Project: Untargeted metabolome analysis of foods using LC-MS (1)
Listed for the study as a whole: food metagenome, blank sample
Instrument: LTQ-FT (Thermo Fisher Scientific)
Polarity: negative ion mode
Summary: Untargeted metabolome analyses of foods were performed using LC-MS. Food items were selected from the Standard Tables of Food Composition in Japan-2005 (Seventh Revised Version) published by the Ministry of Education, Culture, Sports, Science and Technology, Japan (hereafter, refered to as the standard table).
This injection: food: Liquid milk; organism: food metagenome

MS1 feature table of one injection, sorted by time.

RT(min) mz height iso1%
12.38 1138.230 7.8e3 -
12.38 1259.225 6.9e3 -
12.38 798.119 6.4e3 -
12.38 1197.227 5.1e3 -
12.38 416.033 3.9e3 -
12.42 521.134 2.4e4 20
12.42 819.133 1.9e4 -
12.42 672.099 1.7e4 -
12.42 459.135 1.7e4 -
12.42 789.141 1.5e4 -
12.42 300.007 1.5e4 -
12.42 302.005 1.3e4 -
12.42 842.740 1.1e4 97
12.42 734.098 1.0e4 -
12.42 869.049 9.6e3 -
12.42 1074.305 9.3e3 107
12.42 781.166 9.0e3 -
12.42 441.068 8.3e3 -
12.42 801.242 8.0e3 -
12.42 613.765 7.7e3 -
12.42 460.337 7.0e3 -
12.42 782.228 7.0e3 -
12.42 513.157 6.6e3 -
12.42 559.038 6.4e3 -
12.42 1235.178 5.7e3 -
12.42 461.132 5.0e3 -
12.42 871.045 3.8e3 -
12.42 778.086 3.7e3 -
12.42 127.331 3.7e3 -
12.45 839.149 2.0e4 -
12.45 1145.272 1.7e4 43
12.45 1040.220 1.0e4 -
12.45 671.687 8.9e3 59
12.45 539.144 8.9e3 -
12.45 1161.197 3.7e3 -
12.49 318.048 1.6e4 -
12.49 732.198 1.6e4 66
12.49 509.086 1.5e4 -
12.49 562.193 1.2e4 -
12.49 394.590 1.2e4 -
12.49 497.040 1.1e4 -
12.49 611.175 8.3e3 -
12.49 904.254 7.2e3 -
12.49 220.081 6.3e3 -
12.49 499.037 4.7e3 -
12.49 929.053 4.3e3 -
12.49 256.060 3.8e3 -
12.49 562.655 3.3e3 -
12.53 266.087 2.2e4 -
12.53 613.788 1.9e4 -
12.53 602.135 8.2e3 -
12.53 901.147 7.7e3 -
12.53 856.151 5.3e3 -
12.53 441.076 5.1e3 -
12.53 319.061 4.3e3 -
12.53 611.052 3.9e3 -
12.53 729.241 2.4e3 -
12.56 920.673 8.4e3 -
12.56 764.183 3.4e3 -
12.60 841.255 8.1e3 -
12.60 624.147 7.8e3 -
12.60 408.008 5.2e3 -
12.60 450.221 3.8e3 -
12.60 1297.171 3.7e3 -
12.60 781.155 2.6e3 -
12.60 1195.183 2.4e3 -
12.64 977.175 1.4e4 42
12.64 644.209 1.2e4 34
12.64 573.079 1.2e4 -
12.64 225.060 9.2e3 -
12.64 387.106 7.9e3 -
12.64 583.108 7.6e3 -
12.64 671.054 6.6e3 -
12.64 315.078 6.5e3 -
12.64 635.069 6.4e3 -
12.64 685.221 6.2e3 -
12.64 255.012 4.3e3 -
12.64 788.181 3.9e3 -
12.64 986.316 3.8e3 -
12.64 707.174 3.5e3 -
12.64 448.537 2.9e3 -
12.64 737.060 2.8e3 -
12.67 613.826 4.9e3 -
12.67 729.200 4.6e3 -
12.67 387.104 4.4e3 -
12.67 798.209 3.5e3 -
12.67 877.080 3.4e3 -
12.67 448.258 2.7e3 -
12.67 518.585 2.7e3 -
12.67 719.225 1.8e3 -
12.71 424.955 1.1e4 -
12.71 819.150 8.8e3 30
12.71 814.182 8.5e3 -
12.71 757.146 4.7e3 -
12.71 482.123 4.0e3 -
12.71 429.993 3.9e3 -
12.71 1022.217 3.6e3 -
12.74 404.101 1.7e4 -
12.74 787.177 1.3e4 -
12.74 789.129 8.6e3 -
12.74 523.033 6.9e3 -
12.74 820.137 6.8e3 33
12.74 424.924 5.8e3 -
12.74 552.394 5.7e3 -
12.74 507.068 5.6e3 -
12.74 1237.177 3.3e3 -
12.74 534.974 2.7e3 -
12.74 690.468 2.4e3 -
12.78 440.076 2.2e4 -
12.78 731.225 2.2e4 -
12.78 613.777 1.4e4 -
12.78 690.496 1.4e4 -
12.78 445.069 1.1e4 -
12.78 763.180 9.5e3 -
12.78 421.072 8.8e3 -
12.78 424.929 7.0e3 -
12.78 263.076 6.2e3 -
12.78 359.072 4.5e3 -
12.78 665.206 4.4e3 -
12.78 727.279 4.0e3 -
12.78 221.066 3.4e3 -
12.78 456.101 3.3e3 -
12.78 559.029 3.2e3 -
12.78 1281.199 2.3e3 -
12.78 571.122 2.2e3 -
12.81 719.173 1.5e4 -
12.81 684.167 1.4e4 32
12.81 575.003 9.0e3 -
12.81 342.057 7.1e3 -
12.81 369.101 6.5e3 -
12.81 701.182 5.1e3 -
12.81 323.096 4.0e3 -
12.81 488.158 3.3e3 -
12.81 343.111 2.5e3 -
12.81 439.093 2.5e3 -
12.81 309.080 1.8e3 -
12.85 965.294 2.1e4 39
12.85 521.063 1.3e4 -
12.85 531.091 1.3e4 -
12.85 863.170 7.3e3 29
12.85 887.110 4.4e3 -
12.85 523.060 3.6e3 -
12.85 623.164 3.0e3 -
12.85 699.106 2.3e3 -
12.89 583.062 6.4e3 -
12.89 873.198 4.1e3 -
12.89 789.240 3.7e3 -
12.89 820.085 3.4e3 -
12.89 505.089 2.8e3 -
12.89 504.134 2.0e3 -
12.93 684.219 1.8e4 -
12.93 161.045 6.7e3 -
12.93 388.053 6.0e3 -
12.93 768.126 5.4e3 -
12.93 782.178 4.9e3 -
12.93 700.183 4.0e3 -
12.93 1048.234 3.3e3 -
12.93 864.279 3.0e3 -
12.93 954.822 2.7e3 -
12.93 690.155 2.4e3 -
12.93 889.149 2.4e3 -
12.93 426.122 2.3e3 -
12.93 328.060 2.1e3 -
12.97 342.110 1.6e4 -
12.97 706.128 1.1e4 -
12.97 388.062 1.1e4 -
12.97 441.030 1.0e4 -
12.97 761.201 9.0e3 -
12.97 429.121 9.0e3 -
12.97 431.001 8.9e3 -
12.97 716.156 7.9e3 27
12.97 419.093 7.7e3 -
12.97 862.282 7.6e3 -
12.97 668.173 7.4e3 -
12.97 326.063 7.0e3 -
12.97 581.177 6.4e3 -
12.97 730.171 5.1e3 -
12.97 315.010 4.7e3 -
12.97 387.118 3.8e3 -
12.97 528.976 3.5e3 -
12.97 924.283 3.3e3 -
12.97 570.174 2.8e3 -
12.97 368.284 2.8e3 -
12.97 917.104 2.6e3 -
12.97 477.006 2.6e3 -
12.97 507.059 2.3e3 -
12.97 834.102 2.3e3 -
13.01 657.120 1.1e4 -
13.01 179.055 1.0e4 -
13.01 225.061 6.2e3 -
13.01 771.229 5.3e3 -
13.01 684.131 5.0e3 -
13.01 732.227 4.9e3 -
13.01 487.034 4.6e3 -
13.01 872.312 4.4e3 -
13.01 520.175 4.1e3 -
13.01 539.005 3.6e3 -
13.01 342.022 3.5e3 -
13.01 432.998 3.4e3 -
13.01 481.092 2.9e3 -
